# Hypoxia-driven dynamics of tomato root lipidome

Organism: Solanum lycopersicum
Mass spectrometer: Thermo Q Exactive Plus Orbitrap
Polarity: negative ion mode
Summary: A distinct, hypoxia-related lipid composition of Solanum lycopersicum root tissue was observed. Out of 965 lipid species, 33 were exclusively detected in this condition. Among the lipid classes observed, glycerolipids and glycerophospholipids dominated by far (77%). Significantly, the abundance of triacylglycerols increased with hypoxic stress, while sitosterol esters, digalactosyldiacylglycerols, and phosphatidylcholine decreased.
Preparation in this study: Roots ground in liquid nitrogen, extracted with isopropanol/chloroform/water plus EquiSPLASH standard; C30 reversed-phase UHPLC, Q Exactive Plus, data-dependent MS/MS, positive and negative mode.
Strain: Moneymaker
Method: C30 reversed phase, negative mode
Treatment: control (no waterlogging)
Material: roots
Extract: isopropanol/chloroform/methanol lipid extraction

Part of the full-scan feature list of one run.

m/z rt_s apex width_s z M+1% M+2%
159.0652 194 1.4e6 6 - - -
131.0338 194 1.3e6 6 - - -
117.0180 194 1.0e6 6 - - -
158.9744 196 2.3e7 10 - - -
501.2583 196 9.8e6 14 1 33 4
355.2280 196 1.8e6 24 - - -
163.0323 196 1.5e6 32 - - -
402.2368 197 1.1e6 24 1 15 -
573.3904 199 3.1e6 27 1 27 6
493.2897 200 1.0e6 32 1 36 -
401.2334 204 4.3e6 24 - - -
485.3379 207 5.2e6 24 1 25 4
487.2427 208 9.4e5 29 - - -
295.2279 210 1.3e6 26 1 20 -
469.2531 210 1.0e6 29 1 30 -
321.2106 212 3.9e6 11 1 17 4
112.9842 213 1.9e7 50 - - -
554.3464 216 2.9e6 25 1 27 6
219.1750 218 8.3e7 16 1 16 1
320.0785 218 1.9e7 6 1 16 9
345.2007 218 3.6e6 24 1 20 5
265.1810 218 3.2e6 16 1 19 2
488.2267 218 2.2e6 13 1 33 5
189.9204 224 1.2e6 254 - - -
466.2939 232 2.4e6 30 1 24 4
158.9745 263 2.2e7 35 - - -
112.9842 263 1.9e7 16 - - -
134.8934 263 2.6e6 16 - - -
271.2281 263 1.5e6 26 1 20 -
339.2330 264 2.2e7 21 1 26 3
455.2377 268 2.2e6 24 1 30 4
409.2320 269 1.6e7 24 1 27 4
523.2249 269 1.8e6 24 1 30 5
163.0324 269 1.1e6 27 1 10 5
569.2149 269 9.1e5 24 1 45 11
467.2704 271 2.0e6 22 1 33 6
504.2040 272 1.7e6 26 1 37 8
134.8936 276 1.6e6 8 - - -
579.3266 276 1.6e6 13 1 41 5
533.3209 277 8.1e6 14 1 37 5
